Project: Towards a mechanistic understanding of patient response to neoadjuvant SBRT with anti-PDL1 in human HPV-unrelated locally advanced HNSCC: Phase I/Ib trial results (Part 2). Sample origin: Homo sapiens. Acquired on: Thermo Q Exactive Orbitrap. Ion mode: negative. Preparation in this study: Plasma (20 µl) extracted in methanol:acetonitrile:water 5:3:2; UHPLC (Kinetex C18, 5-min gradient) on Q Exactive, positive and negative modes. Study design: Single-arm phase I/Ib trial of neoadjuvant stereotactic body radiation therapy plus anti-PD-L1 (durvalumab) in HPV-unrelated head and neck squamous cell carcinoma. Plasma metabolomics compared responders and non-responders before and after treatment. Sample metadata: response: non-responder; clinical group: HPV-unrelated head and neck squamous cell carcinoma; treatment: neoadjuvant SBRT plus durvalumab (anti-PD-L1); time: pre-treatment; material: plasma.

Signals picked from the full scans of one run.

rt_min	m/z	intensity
0.57	272.065	1.3e6
0.57	86.023	1.0e6
0.57	116.034	8.7e5
0.57	158.105	8.4e5
0.57	158.045	8.3e5
0.57	88.039	5.3e5
0.57	100.039	4.5e5
0.57	202.095	4.1e5
0.57	72.992	3.0e5
0.57	330.094	2.7e5
0.57	130.050	2.2e5
0.58	719.088	2.5e5
0.58	581.157	2.0e5
0.59	291.083	3.3e8
0.59	389.050	1.6e7
0.59	261.073	6.0e6
0.59	333.023	1.3e6
0.59	605.143	1.1e6
0.59	101.047	1.0e6
0.59	273.073	8.5e5
0.59	112.936	4.6e5
0.59	935.181	4.3e5
0.59	387.035	3.5e5
0.59	245.077	3.4e5
0.59	254.981	3.2e5
0.59	283.025	2.5e5
0.59	240.990	2.2e5
0.59	189.087	2.0e5
0.59	164.010	3.8e8
0.59	329.030	7.4e7
0.59	191.019	3.8e7
0.59	156.022	3.8e7
0.59	313.053	3.0e7
0.59	96.959	2.8e7
0.59	284.033	8.7e6
0.59	166.007	7.7e6
0.59	157.020	5.4e6
0.59	215.067	5.3e6
0.59	233.077	4.7e6
0.59	659.068	3.2e6
0.59	165.008	2.4e6
0.59	329.532	2.4e6
0.59	174.040	2.1e6
0.59	201.087	2.0e6
0.59	494.049	1.6e6
0.59	289.068	1.5e6
0.59	157.097	1.3e6
0.59	643.090	1.2e6
0.59	247.093	1.2e6
0.59	426.997	1.2e6
0.59	98.954	1.1e6
0.59	173.008	9.8e5
0.59	190.035	9.6e5
0.59	486.060	9.5e5
0.59	111.007	9.1e5
0.59	268.055	8.7e5
0.59	168.005	7.8e5
0.59	186.979	6.5e5
0.59	257.021	6.3e5
0.59	352.997	5.8e5
0.59	254.993	5.7e5
0.59	351.997	4.9e5
0.59	183.516	4.4e5
0.59	494.550	4.4e5
0.59	228.990	4.2e5
0.59	212.958	3.8e5
0.59	256.001	3.8e5
0.59	238.834	3.6e5
0.59	411.019	3.5e5
0.59	354.993	3.5e5
0.59	973.127	3.5e5
0.59	269.009	3.5e5
0.59	240.042	3.1e5
0.59	197.000	3.0e5
0.59	171.000	3.0e5
0.59	101.023	2.9e5
0.59	171.076	2.7e5
0.59	299.019	2.7e5
0.59	305.098	2.6e5
0.59	256.014	2.6e5
0.59	563.115	2.6e5
0.59	97.958	2.4e5
0.59	202.002	2.4e5
0.59	271.025	2.3e5
0.59	272.033	2.3e5
0.59	478.071	2.3e5
0.59	651.078	2.2e5
0.59	327.015	2.2e5
0.59	356.992	2.2e5
0.59	283.042	2.1e5
0.59	175.993	2.1e5
0.59	405.027	2.1e5
0.59	217.015	2.0e5
0.59	169.975	2.0e5
0.59	207.014	2.0e5
0.59	194.927	1.9e5
0.59	255.047	1.9e5
0.62	427.008	1.3e6
0.62	411.030	4.3e5
0.62	757.044	2.0e5
0.62	146.045	3.9e6
0.62	132.029	2.4e6
0.62	134.893	1.4e6
0.62	144.869	1.1e6
0.62	133.013	9.2e5
0.62	129.018	6.4e5
0.62	195.975	5.8e5
0.62	100.998	5.3e5
0.62	193.978	4.6e5
0.62	136.890	4.2e5
0.62	274.104	3.5e5
0.62	203.067	3.1e5
0.62	197.972	2.9e5
0.62	386.976	2.6e5
0.63	96.968	2.9e7
0.63	132.945	6.0e6
0.63	78.958	4.6e6
0.63	195.050	3.9e6
0.63	135.029	3.9e6
0.63	191.055	3.4e6
0.63	179.055	2.6e6
0.63	134.942	2.0e6
0.63	351.012	1.9e6
0.63	149.044	1.5e6
0.63	175.071	1.2e6
0.63	70.945	1.2e6
0.63	140.975	1.0e6
0.63	239.016	1.0e6
0.63	142.972	9.7e5
0.63	165.039	9.2e5
0.63	72.942	7.7e5
0.63	87.971	7.4e5
0.63	296.038	6.8e5
0.63	157.061	5.3e5
0.63	105.018	5.2e5
0.63	190.892	4.7e5
0.63	193.034	4.5e5
0.63	89.968	4.0e5
0.63	192.889	3.6e5
0.63	199.969	3.0e5
0.63	98.972	2.5e5
0.63	386.989	2.3e5
0.63	369.982	2.2e5
0.63	154.927	2.6e6
0.63	130.888	1.9e6
0.63	128.891	1.7e6
0.63	156.924	8.6e5
0.63	196.842	5.0e5
0.63	162.841	4.5e5
0.63	164.839	3.8e5
0.63	198.839	3.0e5
0.64	92.927	7.0e7
0.64	94.924	4.8e7
0.64	268.801	1.5e7
0.64	270.798	1.0e7
0.64	266.804	9.7e6
0.64	343.995	9.0e6
0.64	96.921	8.2e6
0.64	150.885	7.4e6
0.64	152.883	6.9e6
0.64	210.842	4.6e6
0.64	326.759	3.7e6
0.64	208.845	3.4e6
0.64	272.795	3.2e6
0.64	288.778	3.1e6
0.64	328.757	3.0e6
0.64	154.880	2.3e6
0.64	284.775	2.3e6
0.64	212.839	2.2e6
0.64	324.762	1.9e6
0.64	108.901	1.9e6
0.64	286.772	1.5e6
0.64	282.778	1.3e6
0.64	330.754	1.2e6
0.64	110.898	1.2e6
0.64	290.775	8.8e5
0.64	341.999	5.1e5
0.64	234.868	3.2e5
0.64	168.857	3.0e5
0.64	236.865	2.1e5
0.64	197.807	1.9e5
0.64	146.982	1.2e7
0.64	148.979	4.1e6
0.64	290.848	9.2e5
0.64	80.915	8.2e5
0.64	78.917	7.0e5
0.64	232.889	6.5e5
0.64	220.871	4.4e5
0.64	131.045	2.9e5
0.65	89.023	7.5e7
0.65	116.971	1.7e7
0.65	102.955	7.6e6
0.65	171.026	5.7e6
0.65	201.037	3.1e6
0.65	157.011	3.0e6
0.65	104.952	2.6e6
0.65	128.034	1.4e6
0.65	203.020	9.3e5
0.65	338.937	8.7e5
0.65	256.934	7.5e5
